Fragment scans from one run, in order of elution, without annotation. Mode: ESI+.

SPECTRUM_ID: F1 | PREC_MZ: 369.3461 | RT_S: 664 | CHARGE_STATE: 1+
327.0776 Th / 100,
227.0463 Th / 14,
328.0797 Th / 9,
369.3456 Th / 8,
320.2520 Th / 6,
149.0442 Th / 6,
261.0676 Th / 6,
233.0362 Th / 4,
100.1125 Th / 4,
166.0773 Th / 3,
342.1876 Th / 3,
338.7733 Th / 3,
128.8954 Th / 3,
279.9290 Th / 3,
247.1706 Th / 3,
367.6739 Th / 3,
287.1521 Th / 3,
230.7448 Th / 3,
240.2200 Th / 3

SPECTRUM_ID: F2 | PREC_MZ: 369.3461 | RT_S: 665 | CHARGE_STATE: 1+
351.2235 Th / 100,
313.0750 Th / 64,
327.1895 Th / 61,
324.2191 Th / 47,
278.2871 Th / 30,
352.2794 Th / 26,
280.3087 Th / 25,
311.3224 Th / 21,
227.1161 Th / 19,
333.1757 Th / 16,
323.3486 Th / 12,
309.1031 Th / 11,
281.0939 Th / 11,
226.1825 Th / 10,
306.2134 Th / 9,
342.1846 Th / 9,
295.1642 Th / 7,
293.2406 Th / 6,
296.2146 Th / 6,
299.2980 Th / 5,
123.1253 Th / 5,
282.9703 Th / 5

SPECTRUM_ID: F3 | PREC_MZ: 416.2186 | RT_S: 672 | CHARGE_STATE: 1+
398.1903 Th / 100,
399.2148 Th / 56,
371.1447 Th / 43,
234.0396 Th / 22,
233.0972 Th / 21,
397.2044 Th / 19,
356.2123 Th / 10,
210.1193 Th / 5,
338.2002 Th / 3,
358.4238 Th / 3,
207.0007 Th / 3,
354.2991 Th / 3,
151.0055 Th / 2

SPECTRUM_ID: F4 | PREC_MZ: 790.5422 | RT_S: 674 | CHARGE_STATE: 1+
773.5591 Th / 100,
605.6260 Th / 20,
233.1590 Th / 11,
291.2157 Th / 9,
349.2291 Th / 7,
407.3525 Th / 7,
523.3513 Th / 6,
175.0397 Th / 5,
772.4817 Th / 5,
465.3013 Th / 4,
425.3197 Th / 4,
715.5674 Th / 3,
774.3353 Th / 2,
639.6191 Th / 2

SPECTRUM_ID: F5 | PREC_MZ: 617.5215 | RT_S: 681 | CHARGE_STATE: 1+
600.5936 Th / 100,
599.5857 Th / 100,
530.2971 Th / 39,
585.4137 Th / 24,
516.1431 Th / 13,
488.4072 Th / 11,
557.4777 Th / 11,
543.3002 Th / 11,
512.3096 Th / 11,
587.4421 Th / 10,
405.3999 Th / 10,
582.1627 Th / 10,
555.2991 Th / 9,
458.4739 Th / 8,
528.2115 Th / 8,
518.3608 Th / 8,
581.2885 Th / 7,
572.0089 Th / 7,
573.3542 Th / 7,
382.3023 Th / 7,
541.4595 Th / 7,
487.1472 Th / 7

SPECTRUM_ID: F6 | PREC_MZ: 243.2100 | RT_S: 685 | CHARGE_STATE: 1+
173.0900 Th / 100,
187.1608 Th / 62,
159.1404 Th / 42,
201.2514 Th / 38,
161.1806 Th / 30,
145.0481 Th / 24,
215.2054 Th / 21,
146.9938 Th / 17,
131.1768 Th / 15,
133.1180 Th / 14,
175.1523 Th / 13,
225.1779 Th / 10,
149.0883 Th / 10,
135.1380 Th / 8,
177.1335 Th / 7,
121.0426 Th / 6,
105.1355 Th / 4,
111.0169 Th / 3,
119.1431 Th / 3,
197.1407 Th / 3,
151.1877 Th / 2

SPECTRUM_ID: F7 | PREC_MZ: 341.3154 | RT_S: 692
264.2404 Th / 100,
324.2282 Th / 63,
251.1642 Th / 54,
95.0853 Th / 49,
323.9511 Th / 40,
239.9192 Th / 29,
173.8438 Th / 29,
190.1010 Th / 28

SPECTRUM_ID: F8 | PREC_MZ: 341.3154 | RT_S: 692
323.2951 Th / 100,
278.2944 Th / 65,
269.1949 Th / 44,
281.3087 Th / 43,
324.3107 Th / 22,
296.2389 Th / 19,
251.1395 Th / 17,
293.2846 Th / 16,
325.2146 Th / 14,
313.3478 Th / 12,
273.1905 Th / 9,
305.2248 Th / 9,
292.3644 Th / 8,
306.3048 Th / 8,
201.2102 Th / 7,
183.1116 Th / 5,
255.2130 Th / 5,
218.1066 Th / 5,
237.0316 Th / 5,
214.0070 Th / 5,
169.0834 Th / 5,
137.0664 Th / 5

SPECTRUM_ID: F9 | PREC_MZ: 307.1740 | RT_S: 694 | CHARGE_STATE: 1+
290.0945 Th / 100,
208.0663 Th / 33,
224.0357 Th / 25,
170.0715 Th / 9,
289.0405 Th / 9,
206.0829 Th / 4

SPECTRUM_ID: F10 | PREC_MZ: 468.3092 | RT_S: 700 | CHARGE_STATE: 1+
183.9940 Th / 100,
450.2840 Th / 87,
451.3254 Th / 17,
413.0234 Th / 4

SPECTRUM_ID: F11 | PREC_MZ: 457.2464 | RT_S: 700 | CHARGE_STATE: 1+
156.1381 Th / 100,
157.1417 Th / 59,
439.2551 Th / 9,
411.2954 Th / 8,
96.9189 Th / 6,
139.8636 Th / 6,
417.9613 Th / 6,
234.8802 Th / 6,
267.0754 Th / 6

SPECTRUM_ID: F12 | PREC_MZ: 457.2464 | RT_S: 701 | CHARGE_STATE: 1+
439.1976 Th / 100,
440.2261 Th / 32,
157.0756 Th / 24,
412.2316 Th / 16,
397.2604 Th / 14,
401.2290 Th / 14,
156.1268 Th / 13,
399.2116 Th / 11,
425.2679 Th / 9,
287.3544 Th / 8,
411.3345 Th / 7,
233.1355 Th / 7,
447.7913 Th / 7,
394.3624 Th / 6,
193.1477 Th / 6,
334.2610 Th / 6,
372.1023 Th / 6,
330.3849 Th / 5,
381.2861 Th / 5,
378.0616 Th / 5,
222.9431 Th / 5,
354.0800 Th / 5

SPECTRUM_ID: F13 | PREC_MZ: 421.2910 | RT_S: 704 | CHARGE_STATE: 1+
172.0813 Th / 100,
376.2042 Th / 75,
276.0306 Th / 66,
188.0125 Th / 30,
155.0378 Th / 21,
135.0937 Th / 12,
403.3014 Th / 11,
375.3234 Th / 9,
107.1221 Th / 8,
125.0627 Th / 8,
404.2018 Th / 6,
171.0570 Th / 6,
109.0997 Th / 5,
260.1409 Th / 5,
305.1552 Th / 5,
152.9893 Th / 5,
304.0461 Th / 4,
170.0890 Th / 3,
343.1568 Th / 3,
111.0695 Th / 3,
336.2436 Th / 3,
361.1646 Th / 2

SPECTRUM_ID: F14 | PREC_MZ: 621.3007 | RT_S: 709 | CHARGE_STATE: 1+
361.2075 Th / 100,
603.3173 Th / 51,
604.4199 Th / 33,
269.2104 Th / 8,
287.2317 Th / 7,
335.0374 Th / 7,
585.4503 Th / 6,
599.6351 Th / 4,
565.2111 Th / 3,
343.2962 Th / 3,
361.9483 Th / 2,
561.4001 Th / 2,
609.7768 Th / 2,
261.1672 Th / 2,
533.1858 Th / 2

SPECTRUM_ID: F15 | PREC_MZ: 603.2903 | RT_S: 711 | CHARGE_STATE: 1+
361.1824 Th / 100,
287.1669 Th / 67,
269.1827 Th / 59,
585.2838 Th / 58,
316.9606 Th / 18,
441.1785 Th / 18,
586.4135 Th / 10,
335.0214 Th / 9,
449.1810 Th / 5,
343.3075 Th / 5,
259.2089 Th / 4,
261.0829 Th / 4,
299.0496 Th / 4,
203.2019 Th / 3,
558.3783 Th / 3,
265.2317 Th / 3,
154.9827 Th / 3,
567.3337 Th / 3,
568.5331 Th / 3,
189.1423 Th / 3,
521.6495 Th / 3,
362.1668 Th / 3

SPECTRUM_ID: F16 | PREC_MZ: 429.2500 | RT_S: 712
98.9842 Th / 100,
208.9527 Th / 65,
359.0279 Th / 19,
341.0173 Th / 14,
318.9216 Th / 11,
149.0445 Th / 7,
233.0846 Th / 4

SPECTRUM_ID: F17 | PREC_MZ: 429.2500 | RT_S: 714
318.9046 Th / 100,
340.9858 Th / 13,
208.9302 Th / 12,
411.2530 Th / 11,
383.3166 Th / 4,
412.2189 Th / 3,
270.3076 Th / 3

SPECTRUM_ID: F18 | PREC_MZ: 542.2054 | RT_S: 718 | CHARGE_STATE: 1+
524.3480 Th / 100,
184.0016 Th / 81,
525.2389 Th / 62,
264.1889 Th / 8,
496.4377 Th / 7,
497.4195 Th / 7,
282.2784 Th / 5,
507.3009 Th / 4,
523.4180 Th / 4,
506.2342 Th / 3,
484.4257 Th / 3,
401.2857 Th / 3

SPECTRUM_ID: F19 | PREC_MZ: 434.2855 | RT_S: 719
98.9841 Th / 100,
148.0035 Th / 43,
210.9498 Th / 28,
171.1488 Th / 23,
417.3556 Th / 14,
172.1523 Th / 10,
244.9960 Th / 10,
208.9530 Th / 9,
378.0952 Th / 8,
154.1226 Th / 8,
211.9517 Th / 5,
119.0859 Th / 5,
155.1259 Th / 5,
212.9461 Th / 5,
399.3418 Th / 5,
247.7368 Th / 4,
171.0641 Th / 4,
416.1750 Th / 4,
322.9102 Th / 4,
428.9986 Th / 4,
236.0932 Th / 3,
135.8896 Th / 3

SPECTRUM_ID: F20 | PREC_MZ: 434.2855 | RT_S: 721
417.3944 Th / 100,
323.0072 Th / 88,
321.9199 Th / 58,
320.9390 Th / 53,
416.2723 Th / 37,
378.1674 Th / 37,
324.0953 Th / 34,
324.9920 Th / 31,
211.0537 Th / 26,
389.2950 Th / 25,
399.3870 Th / 24,
374.1253 Th / 13,
319.8618 Th / 12,
388.3260 Th / 11,
318.9515 Th / 8,
391.7040 Th / 8,
212.0493 Th / 7,
382.3562 Th / 7,
398.3268 Th / 6,
148.0144 Th / 6,
316.3344 Th / 6,
223.1458 Th / 6

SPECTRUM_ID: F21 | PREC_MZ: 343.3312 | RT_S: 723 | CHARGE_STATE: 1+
280.2132 Th / 100,
325.1943 Th / 68,
298.2779 Th / 10,
243.1211 Th / 4,
297.2644 Th / 3,
231.1376 Th / 2

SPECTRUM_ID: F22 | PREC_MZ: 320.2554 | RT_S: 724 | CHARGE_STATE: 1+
303.1143 Th / 100,
302.2840 Th / 91,
206.2423 Th / 16,
284.3486 Th / 15,
288.2544 Th / 14,
274.1795 Th / 13,
140.1809 Th / 11,
267.1479 Th / 8,
190.2148 Th / 8,
221.1030 Th / 6,
141.0451 Th / 5,
204.8564 Th / 5,
169.9434 Th / 4,
260.2667 Th / 4,
262.1871 Th / 4,
86.0798 Th / 3,
236.1555 Th / 3,
119.0762 Th / 3

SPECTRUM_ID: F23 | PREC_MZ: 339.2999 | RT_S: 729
321.2946 Th / 100,
294.1735 Th / 89,
221.0669 Th / 15,
143.0114 Th / 13,
252.8466 Th / 11,
229.2873 Th / 11,
283.1752 Th / 10,
275.2144 Th / 10,
243.0078 Th / 9,
245.1083 Th / 9,
322.3612 Th / 8,
137.0460 Th / 8,
308.1471 Th / 8,
298.0864 Th / 7,
280.9181 Th / 7,
254.0297 Th / 6,
105.1296 Th / 6,
263.2806 Th / 6,
82.0981 Th / 6,
271.1914 Th / 6,
189.1360 Th / 5,
167.0156 Th / 5

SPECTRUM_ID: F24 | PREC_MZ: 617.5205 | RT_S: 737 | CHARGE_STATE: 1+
320.2422 Th / 100,
581.4879 Th / 89,
599.4974 Th / 26,
302.2322 Th / 19,
214.9496 Th / 11,
617.5113 Th / 10,
323.9426 Th / 5,
442.2072 Th / 4,
442.4329 Th / 4,
263.2109 Th / 4,
284.2480 Th / 4

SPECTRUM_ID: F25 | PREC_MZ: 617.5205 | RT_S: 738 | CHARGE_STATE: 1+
599.4788 Th / 100,
581.5104 Th / 75,
320.2614 Th / 11,
600.4347 Th / 7,
302.1954 Th / 6,
543.1484 Th / 5,
532.4933 Th / 3,
530.3737 Th / 2,
214.9104 Th / 2

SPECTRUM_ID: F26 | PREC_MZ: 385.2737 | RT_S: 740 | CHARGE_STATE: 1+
313.2165 Th / 100,
367.2972 Th / 58,
368.3244 Th / 13,
295.2486 Th / 10,
241.1390 Th / 8,
293.2128 Th / 6,
128.9876 Th / 4,
129.9993 Th / 4,
147.0444 Th / 4,
131.0512 Th / 4,
311.2200 Th / 3,
171.0229 Th / 3,
145.0753 Th / 3,
331.2235 Th / 3,
239.2093 Th / 3,
340.2334 Th / 3,
133.0440 Th / 3,
119.1518 Th / 2,
201.1358 Th / 2,
169.0203 Th / 2,
159.0710 Th / 2

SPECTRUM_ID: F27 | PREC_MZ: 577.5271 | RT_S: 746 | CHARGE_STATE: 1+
560.3501 Th / 100,
559.3466 Th / 65,
467.1376 Th / 52,
265.2140 Th / 28,
217.9951 Th / 20,
569.0864 Th / 14,
280.2245 Th / 14,
561.3853 Th / 11,
239.1541 Th / 11,
503.3700 Th / 8,
298.1690 Th / 7,
302.0093 Th / 6,
436.3174 Th / 6,
227.2069 Th / 6,
519.4947 Th / 6,
253.1981 Th / 5,
321.3223 Th / 4,
517.3789 Th / 4,
320.2682 Th / 4,
545.4563 Th / 4,
297.2179 Th / 4,
547.9254 Th / 4

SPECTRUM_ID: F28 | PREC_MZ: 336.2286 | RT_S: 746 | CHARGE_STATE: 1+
220.1304 Th / 100,
165.1121 Th / 57,
318.2346 Th / 30,
194.1147 Th / 26,
94.0264 Th / 21,
136.0730 Th / 15,
122.0576 Th / 12,
108.0419 Th / 9,
164.1040 Th / 9,
234.1463 Th / 7,
177.1252 Th / 7,
319.2619 Th / 6,
150.0885 Th / 5,
166.1201 Th / 5,
123.0652 Th / 4,
182.1143 Th / 4,
249.1144 Th / 2,
334.2019 Th / 2

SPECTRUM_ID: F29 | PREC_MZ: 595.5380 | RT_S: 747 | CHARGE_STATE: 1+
184.0731 Th / 100,
108.0443 Th / 19,
146.0727 Th / 17,
207.9967 Th / 16,
396.2397 Th / 15,
502.0988 Th / 12,
194.1166 Th / 7,
409.1065 Th / 7,
283.0175 Th / 7,
126.0175 Th / 6,
532.3550 Th / 6,
369.0936 Th / 6,
132.8934 Th / 6,
267.8202 Th / 6,
247.7863 Th / 6,
395.8052 Th / 6,
183.1263 Th / 5

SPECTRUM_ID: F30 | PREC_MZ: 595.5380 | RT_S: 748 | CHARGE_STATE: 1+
577.3346 Th / 100,
396.2231 Th / 89,
184.0386 Th / 69,
578.3390 Th / 62,
494.2491 Th / 61,
537.4680 Th / 51,
576.2484 Th / 38,
508.3765 Th / 37,
586.5558 Th / 36,
260.1323 Th / 27,
535.4742 Th / 25,
297.9101 Th / 21,
560.2856 Th / 18,
355.2906 Th / 18,
493.2382 Th / 16,
503.1587 Th / 16,
536.2681 Th / 15,
550.4863 Th / 15,
207.9773 Th / 15,
378.1452 Th / 14,
502.1507 Th / 14,
365.2076 Th / 13

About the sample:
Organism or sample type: Mus musculus
MS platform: LTQ Orbitrap Velos
Sample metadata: extract: MPLEx chloroform/methanol, lipid phase; method: LC-MS/MS lipidomics, positive mode, C18 150 mm; treatment: West Nile virus E218A mutant; time: 2 days; material: brain cortex; strain: C57BL/6J
Project: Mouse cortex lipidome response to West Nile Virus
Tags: omics, lipidomics, WNV
